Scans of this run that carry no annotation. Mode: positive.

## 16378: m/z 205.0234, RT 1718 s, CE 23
peak_list <- data.frame(mz = c(205.0234, 70.9354),
  RelativeIntensity = c(100, 9))

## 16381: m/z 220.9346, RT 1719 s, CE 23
peak_list <- data.frame(mz = c(200.7451, 120.0398, 90.9766, 85.4936, 83.3670, 82.5727, 60.6251, 58.3288),
  RelativeIntensity = c(24, 21, 100, 27, 22, 25, 23, 22))

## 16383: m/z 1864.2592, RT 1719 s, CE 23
peak_list <- data.frame(mz = c(1427.3245, 1322.3859, 906.9045, 616.7841, 290.0791, 279.0759, 252.6881, 173.6188, 154.0984),
  RelativeIntensity = c(83, 87, 100, 88, 91, 84, 95, 79, 75))

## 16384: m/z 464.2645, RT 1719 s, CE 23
peak_list <- data.frame(mz = c(385.4518, 155.9476, 146.8897, 138.1778, 135.8862, 89.1063, 79.8745, 76.1002),
  RelativeIntensity = c(97, 83, 97, 100, 97, 92, 79, 78))

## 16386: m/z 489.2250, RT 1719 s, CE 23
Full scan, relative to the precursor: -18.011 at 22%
peak_list <- data.frame(mz = c(489.2243, 379.4227, 268.7529, 207.9841, 168.8577, 139.0218, 138.0148),
  RelativeIntensity = c(100, 9, 9, 10, 9, 10, 8))

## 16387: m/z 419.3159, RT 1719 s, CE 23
peak_list <- data.frame(mz = c(146.9262, 122.0122, 102.8707, 93.0224),
  RelativeIntensity = c(95, 100, 92, 99))

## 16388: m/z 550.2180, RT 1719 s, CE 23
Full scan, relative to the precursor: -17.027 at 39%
peak_list <- data.frame(mz = c(542.2968, 387.1071, 172.9793, 113.0131, 88.9778),
  RelativeIntensity = c(81, 91, 94, 77, 100))

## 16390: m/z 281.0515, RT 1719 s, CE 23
peak_list <- data.frame(mz = c(281.0514, 86.0482, 84.0733, 78.9802, 62.0758),
  RelativeIntensity = c(100, 49, 42, 45, 50))

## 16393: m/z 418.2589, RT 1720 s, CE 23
peak_list <- data.frame(mz = c(339.9412, 254.2535, 231.7827, 182.9412, 66.0129),
  RelativeIntensity = c(88, 100, 87, 82, 100))

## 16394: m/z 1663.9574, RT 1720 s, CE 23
peak_list <- data.frame(mz = c(1644.9119, 1287.7877, 1160.9240, 270.6264, 228.6477, 210.9825, 202.0888, 169.4356),
  RelativeIntensity = c(58, 59, 53, 61, 53, 52, 100, 52))

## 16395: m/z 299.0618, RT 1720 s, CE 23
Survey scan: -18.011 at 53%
peak_list <- data.frame(mz = c(227.1541, 210.2243, 99.8610),
  RelativeIntensity = c(100, 84, 91))

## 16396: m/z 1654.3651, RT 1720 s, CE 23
peak_list <- data.frame(mz = c(1350.1516, 1004.9422, 856.6989, 624.2896, 623.2320, 539.6735, 495.8534, 454.3497, 399.1761, 194.1110, 189.4879),
  RelativeIntensity = c(87, 92, 100, 96, 89, 92, 95, 88, 85, 77, 79))

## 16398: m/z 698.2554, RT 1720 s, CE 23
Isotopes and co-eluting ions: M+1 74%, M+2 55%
peak_list <- data.frame(mz = c(660.5787, 603.9633, 369.1223, 295.3504, 295.1032, 264.0133, 217.9197, 122.1411, 103.1323),
  RelativeIntensity = c(74, 67, 71, 68, 100, 72, 64, 78, 73))

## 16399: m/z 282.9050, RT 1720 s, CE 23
peak_list <- data.frame(mz = c(246.0920, 223.8158, 198.2169, 151.0435, 149.9225, 147.0462, 93.0099, 71.0356, 68.9401, 63.9534),
  RelativeIntensity = c(84, 100, 87, 91, 86, 77, 93, 83, 91, 96))

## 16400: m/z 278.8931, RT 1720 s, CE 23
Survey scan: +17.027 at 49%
peak_list <- data.frame(mz = c(250.2513, 185.8423, 109.9459, 53.0656),
  RelativeIntensity = c(100, 97, 86, 94))

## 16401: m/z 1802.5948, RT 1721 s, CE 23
peak_list <- data.frame(mz = c(1195.1906, 875.1425, 817.1027, 406.5480, 169.2965, 166.3882),
  RelativeIntensity = c(100, 91, 93, 85, 82, 82))

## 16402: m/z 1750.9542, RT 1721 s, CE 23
peak_list <- data.frame(mz = c(1075.5776, 1006.8790, 857.5452, 847.5900, 442.9745, 296.0820),
  RelativeIntensity = c(78, 88, 86, 100, 72, 83))

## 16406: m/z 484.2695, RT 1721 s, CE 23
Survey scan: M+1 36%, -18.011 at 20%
peak_list <- data.frame(mz = c(357.2589, 221.9470, 215.1402, 122.0971),
  RelativeIntensity = c(80, 91, 76, 100))

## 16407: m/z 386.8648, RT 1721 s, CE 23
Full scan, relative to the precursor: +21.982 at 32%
peak_list <- data.frame(mz = c(237.2851, 165.9496, 136.1685, 80.0726),
  RelativeIntensity = c(84, 90, 95, 100))

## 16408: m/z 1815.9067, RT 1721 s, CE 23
peak_list <- data.frame(mz = c(1760.1876, 920.0121, 879.6859, 674.2908, 539.1644, 190.7195),
  RelativeIntensity = c(95, 96, 84, 96, 100, 74))

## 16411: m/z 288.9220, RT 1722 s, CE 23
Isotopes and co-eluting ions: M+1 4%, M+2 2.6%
peak_list <- data.frame(mz = c(220.9345, 132.3831, 104.8116, 99.4214, 90.9767, 73.7576, 65.7713, 58.1765, 58.0703),
  RelativeIntensity = c(100, 26, 32, 26, 70, 24, 27, 26, 24))

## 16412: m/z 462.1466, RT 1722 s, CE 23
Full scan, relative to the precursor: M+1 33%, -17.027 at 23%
peak_list <- data.frame(mz = c(310.6812, 296.8258, 189.0300, 174.0039, 111.0758, 103.9734, 52.9110),
  RelativeIntensity = c(85, 89, 95, 86, 83, 100, 81))

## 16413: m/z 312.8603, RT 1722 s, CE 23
peak_list <- data.frame(mz = c(312.8600, 192.9443, 182.9027, 94.0410),
  RelativeIntensity = c(47, 29, 100, 27))

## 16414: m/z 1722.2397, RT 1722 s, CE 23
peak_list <- data.frame(mz = c(1400.7283, 1184.5499, 472.8969, 396.0586, 200.5340, 200.5199, 164.9737),
  RelativeIntensity = c(90, 84, 100, 79, 79, 75, 87))

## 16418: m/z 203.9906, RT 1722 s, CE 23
peak_list <- data.frame(mz = c(203.9903, 46.9583),
  RelativeIntensity = c(100, 10))

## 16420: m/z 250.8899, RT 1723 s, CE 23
peak_list <- data.frame(mz = c(211.2142, 175.2222, 135.0019, 56.8948),
  RelativeIntensity = c(86, 95, 87, 100))

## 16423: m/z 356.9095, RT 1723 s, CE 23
peak_list <- data.frame(mz = c(210.1514, 126.9819, 109.0119, 99.1240, 82.9215, 77.0073, 76.9705, 62.9370, 53.9083),
  RelativeIntensity = c(82, 100, 92, 95, 93, 96, 86, 92, 99))

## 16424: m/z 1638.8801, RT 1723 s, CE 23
peak_list <- data.frame(mz = c(1293.2782, 1123.4774, 919.4824, 630.9053, 435.6379, 346.3977, 264.7253, 236.5019),
  RelativeIntensity = c(93, 94, 100, 89, 95, 80, 77, 84))

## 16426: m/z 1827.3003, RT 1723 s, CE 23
peak_list <- data.frame(mz = c(1755.1680, 500.8196, 462.6742, 192.4066, 164.0173),
  RelativeIntensity = c(100, 80, 79, 71, 91))

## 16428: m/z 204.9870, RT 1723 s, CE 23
peak_list <- data.frame(mz = c(204.9872, 173.1953, 88.9783, 47.9077),
  RelativeIntensity = c(100, 9, 13, 9))

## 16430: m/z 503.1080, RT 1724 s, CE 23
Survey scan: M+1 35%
peak_list <- data.frame(mz = c(415.0369, 344.7747, 318.7995, 299.0620, 281.0508, 269.2301, 167.0547, 149.0448, 143.8162, 140.0195, 89.9316, 86.0848),
  RelativeIntensity = c(68, 25, 24, 100, 46, 27, 34, 43, 25, 25, 22, 27))

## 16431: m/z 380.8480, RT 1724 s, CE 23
peak_list <- data.frame(mz = c(312.8607, 263.0874, 220.1101, 139.9539, 51.0132),
  RelativeIntensity = c(100, 59, 52, 54, 55))

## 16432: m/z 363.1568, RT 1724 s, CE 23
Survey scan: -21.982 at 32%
peak_list <- data.frame(mz = c(363.1567, 335.6833, 233.0547, 202.0888),
  RelativeIntensity = c(100, 19, 30, 35))

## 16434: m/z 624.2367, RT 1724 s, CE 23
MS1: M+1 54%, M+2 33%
peak_list <- data.frame(mz = c(508.5643, 443.4699, 367.1281, 247.1740, 239.0954, 210.8404, 110.9906),
  RelativeIntensity = c(82, 86, 88, 79, 100, 75, 94))

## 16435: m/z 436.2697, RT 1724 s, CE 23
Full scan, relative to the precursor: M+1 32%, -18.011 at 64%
peak_list <- data.frame(mz = c(344.1171, 136.0440, 118.9528, 106.0803),
  RelativeIntensity = c(100, 91, 87, 95))

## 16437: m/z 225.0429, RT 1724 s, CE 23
peak_list <- data.frame(mz = c(225.0429, 202.0890, 195.7946, 192.1441, 88.0135, 51.9302),
  RelativeIntensity = c(100, 74, 44, 37, 40, 35))

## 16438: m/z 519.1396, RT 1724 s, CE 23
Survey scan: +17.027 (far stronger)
peak_list <- data.frame(mz = c(415.0364, 371.6824, 299.0613, 281.7431, 162.9493, 127.0226),
  RelativeIntensity = c(58, 46, 100, 45, 41, 42))

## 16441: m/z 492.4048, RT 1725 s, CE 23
peak_list <- data.frame(mz = c(258.0265, 172.9124, 106.9683, 89.8907),
  RelativeIntensity = c(77, 79, 100, 83))

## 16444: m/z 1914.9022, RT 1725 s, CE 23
peak_list <- data.frame(mz = c(1488.1423, 747.1931, 542.0214, 358.0477, 327.1508, 316.3836, 316.1192, 306.0927, 281.0009, 275.7995, 261.0164, 188.6959, 178.4512),
  RelativeIntensity = c(100, 87, 81, 77, 82, 85, 86, 74, 91, 81, 89, 80, 83))

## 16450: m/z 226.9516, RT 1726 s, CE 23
peak_list <- data.frame(mz = c(133.7088, 90.9195, 80.8188, 69.5354, 66.3286),
  RelativeIntensity = c(96, 100, 95, 99, 94))

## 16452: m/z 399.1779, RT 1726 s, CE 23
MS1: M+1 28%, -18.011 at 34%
peak_list <- data.frame(mz = c(399.1776, 391.0973, 378.9343, 281.9934, 116.0768),
  RelativeIntensity = c(100, 3, 3, 3, 3))

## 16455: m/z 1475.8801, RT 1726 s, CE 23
peak_list <- data.frame(mz = c(714.3746, 511.3631, 444.2242, 414.1374),
  RelativeIntensity = c(100, 81, 86, 79))

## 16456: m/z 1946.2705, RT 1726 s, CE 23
peak_list <- data.frame(mz = c(1321.1868, 1028.8949, 1023.7979, 463.2254, 405.1597, 291.3215, 288.9895, 216.2204, 202.0888, 202.0666, 178.3727, 178.3183, 151.4022),
  RelativeIntensity = c(64, 61, 69, 64, 61, 62, 56, 57, 100, 56, 55, 51, 50))

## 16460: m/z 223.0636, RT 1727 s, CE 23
peak_list <- data.frame(mz = c(223.0638, 202.0656, 67.9953),
  RelativeIntensity = c(100, 34, 18))

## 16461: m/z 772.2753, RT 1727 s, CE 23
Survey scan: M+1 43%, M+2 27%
peak_list <- data.frame(mz = c(409.1276, 307.7722, 266.0340, 211.9666, 138.9169, 82.9445, 80.9479),
  RelativeIntensity = c(100, 77, 83, 79, 77, 83, 92))

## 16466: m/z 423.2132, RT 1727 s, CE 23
peak_list <- data.frame(mz = c(423.2135, 211.3794, 120.4226, 95.8194, 78.8428, 76.9697, 75.3289, 75.2442, 73.9332, 65.5521, 56.7391),
  RelativeIntensity = c(100, 16, 15, 15, 13, 15, 14, 15, 14, 14, 15))

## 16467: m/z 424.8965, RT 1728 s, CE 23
peak_list <- data.frame(mz = c(279.0823, 235.8147, 203.9809, 196.1971, 168.1664, 104.9223),
  RelativeIntensity = c(86, 100, 79, 86, 80, 82))

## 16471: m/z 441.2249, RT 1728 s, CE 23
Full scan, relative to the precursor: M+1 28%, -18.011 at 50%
peak_list <- data.frame(mz = c(441.2243, 229.1610, 73.9019),
  RelativeIntensity = c(100, 5, 5))

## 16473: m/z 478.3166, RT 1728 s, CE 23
peak_list <- data.frame(mz = c(427.0876, 409.3243, 336.2114, 315.7870, 231.8181, 219.0991, 188.2378, 118.1176),
  RelativeIntensity = c(92, 92, 100, 89, 96, 100, 86, 89))

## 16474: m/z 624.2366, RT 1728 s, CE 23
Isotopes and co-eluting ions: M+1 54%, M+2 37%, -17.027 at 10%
peak_list <- data.frame(mz = c(618.7172, 608.6714, 550.4125, 468.6862, 323.9317, 275.0152, 211.1528, 177.8949, 164.9630, 149.8530, 90.0817),
  RelativeIntensity = c(87, 81, 88, 100, 82, 91, 98, 83, 77, 83, 84))

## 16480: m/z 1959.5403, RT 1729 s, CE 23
peak_list <- data.frame(mz = c(999.8605, 772.8437, 475.4976, 440.8450, 387.7906, 309.6446, 255.6701, 175.6564),
  RelativeIntensity = c(87, 89, 100, 86, 89, 90, 90, 87))

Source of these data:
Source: Homo sapiens
Acquired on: Thermo Orbitrap Exploris 240
Preparation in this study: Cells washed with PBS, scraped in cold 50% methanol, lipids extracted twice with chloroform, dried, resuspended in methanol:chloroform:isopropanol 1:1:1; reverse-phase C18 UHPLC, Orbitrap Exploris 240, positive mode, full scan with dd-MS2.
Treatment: HCMV infection (TB40/E-GFP)
Time: 24 hours post infection
Material: cultured fibroblast cells
Strain: HFF-hTERT fibroblasts
Dataset: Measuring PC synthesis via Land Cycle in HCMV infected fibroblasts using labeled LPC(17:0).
